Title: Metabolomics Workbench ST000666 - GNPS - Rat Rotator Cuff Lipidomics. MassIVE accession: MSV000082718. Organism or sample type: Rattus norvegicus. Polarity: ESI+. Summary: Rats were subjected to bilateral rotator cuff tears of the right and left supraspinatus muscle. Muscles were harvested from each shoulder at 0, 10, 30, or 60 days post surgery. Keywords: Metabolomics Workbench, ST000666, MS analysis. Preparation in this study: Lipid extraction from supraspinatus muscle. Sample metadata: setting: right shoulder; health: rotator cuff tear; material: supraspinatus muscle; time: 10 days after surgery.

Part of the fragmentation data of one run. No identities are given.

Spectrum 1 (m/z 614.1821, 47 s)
    mass=195.0383, height=1
    mass=277.2156, height=1
    mass=295.2242, height=1
    mass=311.2279, height=1
    mass=370.2964, height=5
    mass=397.0325, height=1
    mass=423.3576, height=2
    mass=473.2651, height=15
    mass=481.4120, height=4
    mass=496.1541, height=1
    mass=555.1686, height=13
    mass=612.2465, height=1
    mass=614.1795, height=100

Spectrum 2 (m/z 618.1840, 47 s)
    mass=370.2979, height=1
    mass=473.2654, height=3
    mass=496.1537, height=2
    mass=555.1684, height=12
    mass=558.1666, height=2
    mass=559.1674, height=11
    mass=614.1807, height=54
    mass=618.1817, height=100

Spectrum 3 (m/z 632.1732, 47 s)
    mass=500.1541, height=3
    mass=555.1670, height=4
    mass=558.1685, height=3
    mass=559.1688, height=18
    mass=614.1749, height=24
    mass=617.1837, height=3
    mass=618.1824, height=100
    mass=632.1696, height=11

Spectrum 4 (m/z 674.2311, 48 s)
    mass=555.1653, height=2
    mass=557.1592, height=6
    mass=559.1674, height=5
    mass=614.1799, height=35
    mass=616.1763, height=100
    mass=618.1809, height=28
    mass=632.1690, height=8
    mass=674.2300, height=20

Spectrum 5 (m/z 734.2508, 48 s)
    mass=610.1461, height=4
    mass=614.1819, height=3
    mass=616.1762, height=100
    mass=654.1287, height=3
    mass=656.1656, height=13
    mass=672.1392, height=31
    mass=674.2280, height=23
    mass=698.1776, height=4
    mass=714.1460, height=18
    mass=734.2502, height=4

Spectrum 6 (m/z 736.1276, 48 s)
    mass=557.1619, height=3
    mass=616.1772, height=100
    mass=618.1830, height=9
    mass=656.1722, height=6
    mass=672.1391, height=15
    mass=674.2286, height=14
    mass=714.1517, height=7
    mass=736.1299, height=9

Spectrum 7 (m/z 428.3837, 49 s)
    mass=59.0635, height=65
    mass=136.0623, height=18
    mass=272.9714, height=27
    mass=290.9805, height=19
    mass=314.1666, height=4
    mass=340.1486, height=4
    mass=345.0216, height=3
    mass=348.0665, height=4
    mass=368.9908, height=5
    mass=386.9993, height=14
    mass=393.3053, height=5
    mass=405.0143, height=40
    mass=411.2882, height=4
    mass=428.3857, height=100

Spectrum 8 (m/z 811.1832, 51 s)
    mass=551.2659, height=5
    mass=558.1680, height=3
    mass=616.1777, height=22
    mass=617.1807, height=100

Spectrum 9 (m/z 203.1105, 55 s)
    mass=83.0003, height=26
    mass=101.0085, height=71
    mass=111.0046, height=33
    mass=119.0186, height=50
    mass=143.0368, height=19
    mass=143.0543, height=100
    mass=161.0667, height=71
    mass=161.0953, height=25
    mass=161.1030, height=22
    mass=161.9821, height=26
    mass=179.9940, height=20
    mass=191.1555, height=30
    mass=191.1779, height=22
    mass=203.1078, height=37

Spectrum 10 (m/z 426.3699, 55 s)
    mass=59.0635, height=47
    mass=149.0220, height=3
    mass=179.1059, height=2
    mass=203.1195, height=3
    mass=209.1875, height=6
    mass=221.1166, height=7
    mass=252.9072, height=5
    mass=270.9177, height=2
    mass=297.1400, height=2
    mass=336.0729, height=2
    mass=396.2717, height=5
    mass=396.3123, height=100
    mass=426.3698, height=34

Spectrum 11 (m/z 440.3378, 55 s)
    mass=59.0630, height=3
    mass=85.0299, height=5
    mass=144.1006, height=2
    mass=145.0515, height=1
    mass=149.1299, height=1
    mass=217.1981, height=2
    mass=221.1156, height=3
    mass=350.3092, height=2
    mass=357.1373, height=1
    mass=379.2086, height=1
    mass=396.2793, height=2
    mass=396.3106, height=38
    mass=426.3647, height=26
    mass=440.3385, height=100

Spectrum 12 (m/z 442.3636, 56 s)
    mass=59.0642, height=7
    mass=219.2151, height=2
    mass=396.3127, height=23
    mass=426.3670, height=18
    mass=440.2768, height=3
    mass=440.3372, height=100
    mass=442.3641, height=6

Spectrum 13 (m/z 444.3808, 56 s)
    mass=59.0646, height=10
    mass=274.9879, height=3
    mass=396.3120, height=19
    mass=426.2972, height=3
    mass=426.3708, height=13
    mass=440.3390, height=100
    mass=442.1467, height=2
    mass=442.2609, height=3
    mass=442.3546, height=23
    mass=444.3786, height=11

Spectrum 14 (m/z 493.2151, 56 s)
    mass=217.0215, height=10
    mass=387.1858, height=6
    mass=395.1067, height=10
    mass=396.3164, height=30
    mass=426.3390, height=5
    mass=426.3639, height=11
    mass=440.3386, height=100
    mass=440.3678, height=7
    mass=442.2757, height=5
    mass=442.3502, height=18
    mass=444.3547, height=8
    mass=444.3837, height=28
    mass=451.1640, height=13
    mass=493.2115, height=11

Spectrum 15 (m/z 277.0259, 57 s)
    mass=130.8949, height=22
    mass=135.0769, height=22
    mass=137.0621, height=36
    mass=157.0454, height=29
    mass=159.1221, height=15
    mass=161.0952, height=29
    mass=163.0736, height=100
    mass=174.9206, height=48
    mass=175.1097, height=15
    mass=192.9333, height=16
    mass=203.1049, height=16
    mass=216.9696, height=31
    mass=221.1183, height=51
    mass=277.0243, height=58

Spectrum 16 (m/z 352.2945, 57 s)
    mass=59.0632, height=9
    mass=163.0748, height=100
    mass=221.1190, height=5
    mass=258.9720, height=2
    mass=258.9987, height=2
    mass=260.0019, height=8
    mass=278.0087, height=4
    mass=294.2022, height=4
    mass=334.2998, height=2
    mass=334.3182, height=3
    mass=335.2377, height=3
    mass=335.2961, height=16
    mass=343.1479, height=3
    mass=352.2895, height=6

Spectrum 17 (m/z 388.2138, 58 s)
    mass=163.0752, height=16
    mass=263.1913, height=7
    mass=277.1983, height=6
    mass=317.2781, height=8
    mass=333.2795, height=51
    mass=335.2952, height=29
    mass=343.1600, height=6
    mass=350.2811, height=14
    mass=350.3103, height=28
    mass=351.2901, height=33
    mass=352.3210, height=17
    mass=365.1360, height=100
    mass=368.3080, height=21
    mass=388.2152, height=21

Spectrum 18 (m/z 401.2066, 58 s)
    mass=59.0633, height=100
    mass=175.0117, height=4
    mass=333.2808, height=13
    mass=335.2956, height=8
    mass=343.1639, height=5
    mass=350.3046, height=13
    mass=351.2869, height=8
    mass=352.3297, height=5
    mass=365.1348, height=33
    mass=368.3151, height=4
    mass=371.2093, height=4
    mass=388.2112, height=17
    mass=388.2626, height=5
    mass=401.2056, height=21

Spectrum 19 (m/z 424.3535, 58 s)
    mass=59.0631, height=54
    mass=195.0351, height=11
    mass=230.2500, height=17
    mass=333.2831, height=31
    mass=335.2915, height=12
    mass=350.3083, height=18
    mass=351.2918, height=36
    mass=365.1363, height=80
    mass=368.3132, height=13
    mass=388.2156, height=22
    mass=388.2811, height=10
    mass=401.2093, height=67
    mass=401.2457, height=10
    mass=424.3563, height=100

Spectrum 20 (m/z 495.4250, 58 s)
    mass=59.0637, height=44
    mass=333.2802, height=6
    mass=365.1379, height=12
    mass=384.3255, height=10
    mass=385.3081, height=21
    mass=401.2036, height=12
    mass=402.3375, height=22
    mass=403.3228, height=8
    mass=419.3627, height=9
    mass=420.3411, height=8
    mass=424.2756, height=9
    mass=424.3547, height=15
    mass=437.3747, height=94
    mass=495.4255, height=100

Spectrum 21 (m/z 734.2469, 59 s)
    mass=402.3374, height=2
    mass=437.3757, height=11
    mass=495.4279, height=19
    mass=616.1774, height=100
    mass=674.1954, height=5
    mass=674.2309, height=17
    mass=734.2438, height=4

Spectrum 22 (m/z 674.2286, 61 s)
    mass=557.1636, height=7
    mass=614.1788, height=29
    mass=616.1774, height=100
    mass=674.2283, height=23

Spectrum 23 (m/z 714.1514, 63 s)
    mass=422.3267, height=4
    mass=446.3274, height=23
    mass=557.1643, height=2
    mass=610.1447, height=8
    mass=616.1769, height=32
    mass=627.0975, height=2
    mass=642.1311, height=2
    mass=654.1251, height=22
    mass=672.1362, height=100
    mass=690.1468, height=3
    mass=714.1483, height=70

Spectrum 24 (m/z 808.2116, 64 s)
    mass=446.3281, height=2
    mass=555.1670, height=4
    mass=610.1502, height=4
    mass=614.1802, height=100
    mass=616.1760, height=20
    mass=672.1374, height=54
    mass=714.1490, height=36
    mass=808.2081, height=97

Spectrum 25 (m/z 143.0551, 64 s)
    mass=55.0590, height=3
    mass=58.0674, height=4
    mass=59.0638, height=100
    mass=60.0457, height=10
    mass=60.0545, height=4
    mass=60.0849, height=4
    mass=82.9985, height=4
    mass=84.0823, height=33
    mass=101.0092, height=6
    mass=101.1080, height=37
    mass=102.0935, height=9
    mass=111.0038, height=8

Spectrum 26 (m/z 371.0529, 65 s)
    mass=59.0634, height=14
    mass=159.0286, height=6
    mass=175.0143, height=4
    mass=195.0358, height=100
    mass=234.9974, height=4
    mass=237.0831, height=36
    mass=237.1763, height=5
    mass=268.2637, height=7
    mass=310.9955, height=6
    mass=315.1391, height=4
    mass=329.0058, height=10
    mass=335.2948, height=19
    mass=353.3057, height=10
    mass=371.0529, height=49

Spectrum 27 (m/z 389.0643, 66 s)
    mass=116.9683, height=7
    mass=195.0356, height=100
    mass=329.0090, height=2
    mass=371.0544, height=16
    mass=372.3106, height=11
    mass=389.0658, height=5

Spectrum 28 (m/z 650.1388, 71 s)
    mass=184.0737, height=34
    mass=550.3251, height=3
    mass=555.1479, height=2
    mass=568.3401, height=100
    mass=591.1272, height=3
    mass=614.1650, height=4
    mass=650.1376, height=44

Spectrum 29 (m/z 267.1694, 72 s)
    mass=59.0626, height=13
    mass=84.0811, height=4
    mass=98.9847, height=70
    mass=149.0220, height=100
    mass=155.0457, height=31
    mass=164.9586, height=4
    mass=169.1078, height=4
    mass=195.0419, height=4
    mass=205.1596, height=4
    mass=211.1093, height=25

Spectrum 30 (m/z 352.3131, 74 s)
    mass=57.0719, height=9
    mass=59.0623, height=14
    mass=69.0751, height=8
    mass=81.0719, height=7
    mass=89.0610, height=15
    mass=95.0881, height=13
    mass=107.0742, height=20
    mass=143.1516, height=14
    mass=146.8747, height=14
    mass=195.1227, height=32
    mass=217.0170, height=88
    mass=335.2798, height=100
    mass=335.2996, height=14
    mass=352.3181, height=50
